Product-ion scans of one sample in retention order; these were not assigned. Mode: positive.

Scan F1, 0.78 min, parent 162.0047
105.010, 42; 105.040, 100; 141.959, 43

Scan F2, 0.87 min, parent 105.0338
104.991, 14; 105.012, 14; 105.036, 100; 105.320, 6

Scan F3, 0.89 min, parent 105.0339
105.003, 16; 105.037, 100

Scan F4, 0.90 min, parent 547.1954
233.078, 15; 337.104, 100; 338.107, 19

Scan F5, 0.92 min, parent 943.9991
233.079, 5; 249.119, 3; 289.137, 4; 320.917, 3; 325.174, 4; 338.106, 4; 424.493, 4; 507.906, 3; 554.015, 4; 633.026, 6; 651.606, 3; 657.921, 4; 798.842, 4; 939.563, 3; 941.017, 4; 941.429, 3; 941.977, 3; 944.007, 100

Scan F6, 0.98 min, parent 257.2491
131.092, 13; 159.959, 8; 163.079, 28; 182.917, 22; 201.177, 13; 239.133, 13; 257.246, 100

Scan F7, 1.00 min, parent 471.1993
233.041, 28; 233.074, 63; 235.077, 12; 257.241, 14; 260.968, 15; 261.024, 19; 261.066, 55; 261.102, 100; 262.081, 29; 262.113, 86; 263.111, 13; 264.058, 12; 265.052, 17; 337.041, 11; 355.198, 12; 410.982, 9; 427.089, 11; 469.337, 11

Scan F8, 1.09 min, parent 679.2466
337.105, 65; 338.109, 11; 365.015, 6; 365.136, 100; 366.128, 18; 367.149, 7

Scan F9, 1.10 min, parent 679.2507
337.102, 60; 338.107, 11; 365.046, 7; 365.134, 100; 366.140, 31; 367.143, 8

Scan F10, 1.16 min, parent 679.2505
337.100, 51; 338.107, 11; 365.133, 100; 366.137, 26

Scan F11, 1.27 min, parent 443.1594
233.003, 3; 233.030, 3; 233.077, 100; 234.071, 11; 234.084, 13; 235.085, 3; 337.101, 4

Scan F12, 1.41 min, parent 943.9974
337.111, 3; 343.005, 3; 453.946, 5; 509.867, 1; 565.914, 2; 613.216, 2; 769.979, 2; 901.897, 3; 901.978, 3; 920.471, 1; 929.148, 1; 939.986, 2; 943.992, 100

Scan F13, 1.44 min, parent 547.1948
233.037, 3; 233.076, 14; 337.013, 6; 337.105, 100; 338.110, 18

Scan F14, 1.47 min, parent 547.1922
233.079, 10; 337.034, 4; 337.105, 100; 338.107, 25

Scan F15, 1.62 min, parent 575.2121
194.965, 6; 233.066, 10; 261.027, 6; 261.105, 35; 262.114, 10; 265.076, 5; 337.101, 99; 338.047, 5; 338.079, 8; 338.111, 29; 339.099, 3; 339.133, 3; 365.059, 4; 365.136, 100; 366.130, 22; 367.131, 6

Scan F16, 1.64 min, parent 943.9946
233.080, 6; 337.057, 4; 346.760, 5; 433.952, 4; 444.155, 4; 447.949, 4; 480.467, 6; 545.963, 4; 546.379, 2; 551.168, 2; 584.843, 3; 756.891, 3; 769.930, 5; 901.982, 8; 903.832, 4; 923.692, 2; 927.474, 2; 943.992, 100

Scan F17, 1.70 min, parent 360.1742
105.015, 8; 105.034, 37; 163.069, 100; 164.083, 14; 236.215, 4; 285.092, 5; 339.219, 4; 343.151, 8

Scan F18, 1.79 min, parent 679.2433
337.104, 61; 338.113, 10; 365.134, 100; 366.138, 28

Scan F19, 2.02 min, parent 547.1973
233.078, 14; 337.104, 100; 338.108, 19

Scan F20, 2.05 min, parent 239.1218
89.057, 9; 105.022, 10; 105.039, 20; 117.082, 9; 118.092, 11; 127.120, 11; 163.023, 6; 163.074, 100; 164.057, 5; 164.081, 22; 203.107, 9; 215.020, 7; 223.171, 5

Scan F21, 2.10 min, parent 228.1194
105.035, 17; 127.111, 22; 149.062, 20; 151.035, 26; 152.115, 14; 158.967, 16; 164.121, 25; 186.958, 16; 191.184, 24; 196.995, 16; 206.016, 18; 211.054, 22; 211.097, 100; 211.985, 5; 212.090, 7

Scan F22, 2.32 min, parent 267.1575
113.104, 11; 168.105, 12; 169.160, 22; 245.099, 19; 250.144, 15; 251.206, 13; 255.010, 14; 263.042, 4; 265.224, 12; 267.158, 100

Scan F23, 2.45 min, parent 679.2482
337.104, 48; 338.111, 11; 365.035, 4; 365.133, 100; 366.143, 21; 367.143, 3

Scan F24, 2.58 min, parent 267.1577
167.107, 100; 185.118, 86; 194.977, 68; 195.000, 70

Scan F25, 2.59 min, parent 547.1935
233.077, 18; 337.103, 100; 338.103, 22; 339.109, 5

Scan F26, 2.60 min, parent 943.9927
243.070, 5; 282.127, 4; 352.933, 3; 365.140, 5; 379.137, 5; 447.271, 3; 471.029, 3; 480.746, 3; 508.880, 5; 565.945, 4; 592.970, 3; 632.963, 3; 637.323, 4; 730.017, 5; 770.017, 4; 888.887, 2; 902.023, 3; 943.993, 100

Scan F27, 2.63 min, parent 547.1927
233.079, 13; 337.103, 100; 338.107, 15

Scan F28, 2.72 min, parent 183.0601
83.047, 11; 85.102, 11; 111.121, 8; 120.091, 8; 141.885, 7; 157.136, 8; 159.962, 13; 165.081, 8; 176.989, 8; 183.057, 100

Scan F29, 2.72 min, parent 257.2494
95.083, 18; 115.095, 49; 134.946, 44; 135.118, 33; 163.070, 100; 174.154, 43; 179.182, 24; 192.978, 37; 194.100, 35; 227.037, 13; 239.125, 66; 239.243, 55; 240.133, 78

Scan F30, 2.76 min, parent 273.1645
187.101, 18; 222.954, 8; 242.085, 8; 249.069, 9; 250.913, 11; 270.954, 5; 271.144, 24; 273.166, 100

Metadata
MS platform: maXis
Study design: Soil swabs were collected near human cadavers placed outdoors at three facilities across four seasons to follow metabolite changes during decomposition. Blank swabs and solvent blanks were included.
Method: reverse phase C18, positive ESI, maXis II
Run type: blank
Data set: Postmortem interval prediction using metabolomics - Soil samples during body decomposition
